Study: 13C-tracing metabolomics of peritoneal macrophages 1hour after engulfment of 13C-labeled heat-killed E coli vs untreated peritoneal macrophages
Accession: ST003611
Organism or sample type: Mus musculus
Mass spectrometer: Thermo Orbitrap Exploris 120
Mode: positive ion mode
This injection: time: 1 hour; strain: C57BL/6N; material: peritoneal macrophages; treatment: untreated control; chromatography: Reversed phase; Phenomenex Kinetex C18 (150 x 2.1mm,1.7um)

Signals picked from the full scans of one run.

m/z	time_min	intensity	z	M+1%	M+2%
442.338	1.99	1.3e5	-	-	-
446.238	1.99	1.2e5	-	-	-
270.279	1.99	1.1e5	-	-	-
401.266	1.99	9.7e4	-	-	-
99.081	1.99	9.6e4	-	-	-
125.096	1.99	8.7e4	-	-	-
357.803	1.99	8.1e4	-	-	-
401.245	1.99	8.0e4	-	-	-
610.335	1.99	7.3e4	-	-	-
246.152	1.99	7.4e5	1	10	-
163.112	1.99	4.8e5	1	13	-
836.544	1.99	3.3e5	-	-	-
689.560	1.99	3.3e5	-	-	-
184.073	1.99	2.0e5	-	-	-
342.780	1.99	1.8e5	-	-	-
339.289	1.99	1.3e5	-	-	-
339.178	1.99	9.9e4	-	-	-
719.542	2.00	4.7e5	1	24	-
302.305	2.00	4.4e5	1	22	-
480.309	2.00	4.2e5	1	27	-
113.017	2.00	2.7e5	-	-	-
277.128	2.00	2.5e5	-	-	-
622.408	2.00	2.2e5	1	39	-
732.608	2.00	1.7e5	-	-	-
550.351	2.00	1.6e5	-	-	-
394.242	2.00	1.5e5	-	-	-
234.114	2.00	1.4e5	-	-	-
195.138	2.00	1.3e5	-	-	-
90.008	2.00	1.1e5	-	-	-
407.250	2.00	9.3e4	-	-	-
340.230	2.00	7.1e4	-	-	-
426.194	2.00	7.0e4	-	-	-
317.196	2.00	6.9e4	-	-	-
299.110	2.00	9.1e5	1	15	-
580.361	2.00	5.4e5	1	27	-
213.601	2.00	3.2e5	2	24	-
788.544	2.00	2.5e5	-	-	-
277.216	2.00	2.2e5	-	-	-
235.130	2.00	1.4e5	-	-	-
235.114	2.00	1.3e5	-	-	-
322.186	2.00	1.2e5	-	-	-
141.983	2.00	1.1e5	-	-	-
214.601	2.00	1.1e5	-	-	-
814.560	2.00	1.1e5	-	-	-
327.142	2.00	9.2e4	-	-	-
583.325	2.00	9.0e4	-	-	-
385.167	2.00	8.4e4	-	-	-
329.270	2.00	6.9e4	-	-	-
387.274	2.01	1.0e6	1	25	-
707.542	2.01	8.9e5	-	-	-
113.071	2.01	5.4e5	-	-	-
253.264	2.01	5.3e5	1	17	-
526.293	2.01	3.0e5	-	-	-
369.263	2.01	1.7e5	-	-	-
185.117	2.01	1.4e5	-	-	-
195.102	2.01	1.2e5	-	-	-
812.672	2.01	1.1e5	-	-	-
348.274	2.01	1.0e5	-	-	-
729.591	2.01	1.0e5	-	-	-
443.241	2.01	9.6e4	-	-	-
230.106	2.01	9.2e4	-	-	-
530.324	2.01	8.1e4	-	-	-
375.212	2.01	7.6e4	-	-	-
165.991	2.01	6.7e4	-	-	-
223.133	2.01	6.6e4	-	-	-
270.316	2.01	2.3e5	-	-	-
155.107	2.01	1.7e5	-	-	-
288.641	2.01	1.1e5	-	-	-
181.159	2.01	9.1e4	-	-	-
132.035	2.01	8.9e4	-	-	-
181.122	2.01	8.4e4	-	-	-
421.265	2.01	6.7e4	-	-	-
343.787	2.02	1.2e6	-	-	-
544.337	2.02	3.2e5	1	34	-
132.531	2.02	2.6e5	-	-	-
706.596	2.02	2.6e5	-	-	-
78.287	2.02	1.6e5	-	-	-
759.637	2.02	1.5e5	-	-	-
351.283	2.02	1.3e5	2	44	-
601.335	2.02	7.2e4	-	-	-
416.337	2.02	6.9e5	1	28	-
282.279	2.02	6.7e5	1	20	-
78.175	2.02	3.6e5	-	-	-
731.607	2.02	3.2e5	-	-	-
336.278	2.02	1.2e5	-	-	-
316.321	2.02	1.1e5	-	-	-
391.284	2.02	1.1e5	-	-	-
813.547	2.02	9.6e4	-	-	-
527.297	2.02	8.6e4	-	-	-
69.070	2.02	5.4e5	-	-	-
374.326	2.02	4.4e5	-	-	-
398.842	2.02	2.8e5	-	-	-
143.143	2.02	2.3e5	-	-	-
674.512	2.02	2.2e5	-	-	-
750.624	2.02	1.9e5	-	-	-
385.333	2.02	1.7e5	-	-	-
284.295	2.02	1.6e5	-	-	-
136.022	2.02	1.6e5	-	-	-
207.018	2.02	1.6e5	-	-	-
539.523	2.02	7.8e4	-	-	-
293.211	2.02	7.7e4	-	-	-
149.023	2.02	6.5e4	-	-	-
407.346	2.03	4.0e5	-	-	-
261.110	2.03	1.8e5	-	-	-
242.284	2.03	1.2e5	-	-	-
692.524	2.03	9.2e4	-	-	-
241.216	2.03	8.0e4	-	-	-
385.183	2.03	6.7e4	-	-	-
594.377	2.03	9.6e5	1	30	10
344.289	2.03	3.2e5	-	-	-
788.672	2.03	2.3e5	-	-	-
799.669	2.03	1.5e5	-	-	-
193.159	2.03	8.2e4	-	-	-
342.373	2.03	7.4e4	-	-	-
295.191	2.03	6.6e4	-	-	-
258.279	2.04	9.1e5	1	17	-
302.305	2.04	6.6e5	1	20	-
250.178	2.04	4.3e5	-	-	-
742.651	2.04	9.3e4	-	-	-
476.358	2.04	9.1e4	-	-	-
584.429	2.04	8.6e4	-	-	-
273.242	2.04	8.4e4	-	-	-
265.177	2.04	6.6e4	-	-	-
272.258	2.04	1.4e6	1	15	-
398.327	2.04	6.9e5	1	19	-
718.574	2.04	2.9e5	-	-	-
748.613	2.04	2.8e5	-	-	-
442.353	2.04	2.8e5	-	-	-
811.670	2.04	2.3e5	-	-	-
708.545	2.04	2.2e5	-	-	-
191.164	2.04	1.9e5	-	-	-
763.602	2.04	1.9e5	-	-	-
357.301	2.04	1.3e5	-	-	-
505.335	2.04	1.2e5	-	-	-
616.359	2.04	1.2e5	-	-	-
351.214	2.04	1.1e5	-	-	-
211.169	2.04	1.1e5	-	-	-
256.300	2.04	9.4e4	-	-	-
500.380	2.04	8.9e4	-	-	-
78.505	2.04	8.9e4	-	-	-
225.185	2.04	8.7e4	-	-	-
606.377	2.04	7.6e4	-	-	-
294.240	2.04	7.1e4	-	-	-
679.511	2.05	4.5e5	1	27	-
299.306	2.05	1.3e5	-	-	-
155.143	2.05	1.1e5	-	-	-
81.619	2.05	1.1e5	-	-	-
450.321	2.05	1.0e5	-	-	-
133.101	2.05	8.8e4	-	-	-
809.652	2.05	8.0e4	-	-	-
223.169	2.05	7.7e4	-	-	-
173.154	2.05	7.3e4	-	-	-
748.529	2.05	6.6e4	-	-	-
448.342	2.05	4.5e5	1	26	-
720.591	2.05	3.8e5	-	-	-
255.159	2.05	2.9e5	-	-	-
223.064	2.05	2.7e5	-	-	-
479.225	2.05	1.3e5	-	-	-
648.424	2.05	1.3e5	-	-	-
221.074	2.05	7.3e4	-	-	-
718.539	2.06	9.5e5	-	-	-
300.290	2.06	5.8e5	-	-	-
688.416	2.06	4.5e5	1	33	-
135.081	2.06	2.8e5	-	-	-
388.342	2.06	1.4e5	-	-	-
107.049	2.06	9.8e4	-	-	-
237.149	2.06	7.8e4	-	-	-
113.071	2.06	8.2e5	-	-	-
424.342	2.06	5.9e5	1	32	-
386.327	2.06	2.2e5	-	-	-
227.125	2.06	1.1e5	-	-	-
74.049	2.06	9.0e4	-	-	-
800.673	2.06	8.6e4	-	-	-
474.270	2.06	8.0e4	-	-	-
780.589	2.06	7.6e4	-	-	-
138.066	2.06	7.4e4	-	-	-
279.093	2.06	1.2e6	1	20	-
678.507	2.06	1.0e6	-	-	-
151.075	2.06	9.1e5	1	12	-
298.347	2.06	5.0e5	1	20	-
787.669	2.06	4.5e5	-	-	-
725.558	2.06	4.5e5	-	-	-
81.395	2.06	3.9e5	-	-	-
84.510	2.06	3.6e5	-	-	-
301.075	2.06	3.3e5	-	-	-
81.507	2.06	1.8e5	-	-	-
81.619	2.06	1.2e5	-	-	-
488.311	2.06	9.3e4	-	-	-
177.164	2.06	8.9e4	-	-	-
707.598	2.06	8.7e4	-	-	-
239.201	2.06	7.9e4	-	-	-
487.131	2.06	7.5e4	-	-	-
626.258	2.06	7.0e4	-	-	-
836.670	2.06	6.9e4	-	-	-
281.295	2.07	8.6e5	1	19	-
203.201	2.07	4.5e5	-	-	-
175.112	2.07	2.2e5	-	-	-
277.216	2.07	1.9e5	-	-	-
215.164	2.07	1.7e5	-	-	-
725.531	2.07	1.7e5	-	-	-
